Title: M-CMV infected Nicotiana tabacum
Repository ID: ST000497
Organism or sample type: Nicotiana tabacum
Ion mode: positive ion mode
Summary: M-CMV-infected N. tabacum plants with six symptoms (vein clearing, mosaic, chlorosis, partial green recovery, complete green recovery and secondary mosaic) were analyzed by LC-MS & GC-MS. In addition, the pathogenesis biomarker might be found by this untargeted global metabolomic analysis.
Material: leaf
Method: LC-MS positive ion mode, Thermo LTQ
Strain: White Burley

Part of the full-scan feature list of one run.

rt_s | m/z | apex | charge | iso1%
347 | 421.2 | 1.3e5 | 1 | 20
347 | 721.7 | 8.0e4 | 1 | 49
350 | 374.3 | 1.1e5 | 1 | 29
350 | 379.5 | 1.1e5 | 1 | 22
350 | 524.6 | 6.5e4 | 1 | 31
350 | 756.8 | 2.0e5 | 1 | 41
351 | 941.9 | 1.8e5 | 1 | 63
351 | 935.9 | 1.0e5 | 1 | 64
351 | 771.8 | 8.0e5 | 1 | 48
351 | 766.5 | 4.9e5 | 1 | 45
351 | 228.3 | 1.2e5 | 1 | 14
352 | 782.7 | 4.8e5 | 1 | 51
352 | 429.6 | 1.0e5 | 1 | 32
352 | 813.8 | 8.1e4 | 1 | 56
353 | 770.4 | 2.8e5 | - | -
354 | 775.8 | 6.0e5 | 1 | 47
354 | 362.2 | 8.0e4 | 1 | 29
355 | 803.9 | 2.0e5 | 1 | 58
355 | 700.6 | 1.9e5 | 1 | 45
356 | 551.5 | 1.3e5 | 1 | 40
356 | 568.6 | 7.7e4 | 1 | 57
356 | 811.7 | 1.0e5 | 1 | 38
356 | 638.4 | 6.4e4 | - | -
357 | 455.5 | 7.6e4 | 1 | 33
358 | 680.3 | 3.6e5 | 1 | 53
358 | 685.7 | 1.0e5 | 1 | 43
358 | 663.6 | 6.5e5 | 1 | 45
358 | 939.9 | 3.5e5 | 1 | 54
358 | 381.5 | 1.5e5 | 1 | 27
358 | 376.2 | 1.3e5 | 1 | 30
358 | 801.8 | 7.7e4 | 1 | 50
358 | 784.8 | 7.2e4 | 1 | 58
358 | 933.9 | 7.0e4 | - | -
358 | 284.4 | 3.1e5 | 1 | 23
358 | 961.9 | 9.7e4 | 1 | 64
358 | 935.5 | 9.7e4 | - | -
359 | 956.5 | 6.6e4 | 1 | 67
360 | 791.7 | 7.0e5 | - | -
360 | 613.8 | 6.5e5 | 1 | 41
360 | 792.4 | 4.4e6 | 1 | 45
360 | 391.2 | 1.7e5 | 1 | 24
361 | 797.8 | 2.8e6 | 1 | 46
361 | 934.4 | 1.7e5 | - | -
362 | 737.8 | 2.8e5 | - | -
362 | 696.7 | 8.5e4 | 1 | 39
362 | 739.1 | 7.0e6 | 1 | 23
362 | 376.3 | 5.8e6 | 1 | 22
362 | 381.5 | 4.0e6 | 1 | 23
362 | 359.3 | 8.1e5 | 1 | 23
362 | 714.4 | 7.5e5 | 1 | 36
362 | 736.9 | 3.1e5 | - | -
362 | 341.5 | 1.3e5 | 1 | 24
362 | 770.5 | 3.0e5 | 1 | 52
364 | 699.9 | 7.4e4 | - | -
364 | 607.7 | 6.8e4 | - | -
364 | 602.5 | 2.2e5 | 1 | 45
364 | 782.6 | 6.7e4 | 1 | 59
364 | 775.8 | 5.9e5 | 1 | 53
365 | 796.5 | 8.2e5 | - | -
365 | 700.5 | 1.9e5 | 1 | 48
365 | 593.6 | 7.3e4 | 1 | 38
365 | 801.8 | 4.3e6 | 1 | 47
365 | 617.7 | 6.6e4 | - | -
366 | 965.9 | 4.5e5 | 1 | 48
366 | 785.8 | 6.4e4 | 1 | 57
367 | 811.2 | 7.8e6 | 1 | 42
367 | 411.6 | 4.6e5 | - | -
367 | 808.4 | 2.3e5 | - | -
367 | 395.3 | 1.5e7 | 1 | 22
367 | 805.9 | 1.1e7 | - | -
367 | 807.8 | 6.4e5 | - | -
367 | 417.5 | 5.7e5 | 1 | 24
367 | 714.4 | 3.6e5 | 1 | 46
367 | 412.2 | 2.5e5 | 1 | 38
367 | 826.8 | 1.7e5 | 1 | 69
367 | 409.9 | 1.1e5 | - | -
368 | 810.4 | 9.5e5 | - | -
368 | 410.8 | 1.1e5 | - | -
368 | 825.9 | 8.2e4 | - | -
368 | 795.9 | 1.4e5 | - | -
369 | 610.4 | 1.5e5 | - | -
369 | 611.3 | 1.1e5 | - | -
369 | 798.5 | 9.4e4 | - | -
369 | 612.3 | 7.3e4 | 1 | 36
370 | 965.9 | 3.6e5 | 1 | 55
370 | 589.7 | 3.1e5 | 1 | 38
370 | 960.5 | 1.7e5 | 1 | 50
371 | 608.5 | 6.5e5 | 1 | 41
371 | 700.6 | 1.7e5 | - | -
371 | 962.5 | 1.2e5 | 1 | 37
371 | 628.5 | 6.5e4 | 1 | 50
371 | 967.9 | 2.2e5 | 1 | 51
371 | 699.8 | 7.6e4 | - | -
372 | 634.5 | 2.4e5 | 1 | 41
372 | 701.6 | 7.8e4 | 1 | 38
374 | 931.8 | 1.9e5 | 1 | 59
374 | 926.4 | 1.4e5 | 1 | 57
374 | 626.4 | 8.8e4 | 1 | 57
374 | 594.3 | 8.7e4 | 1 | 37
374 | 747.8 | 7.3e4 | 1 | 52
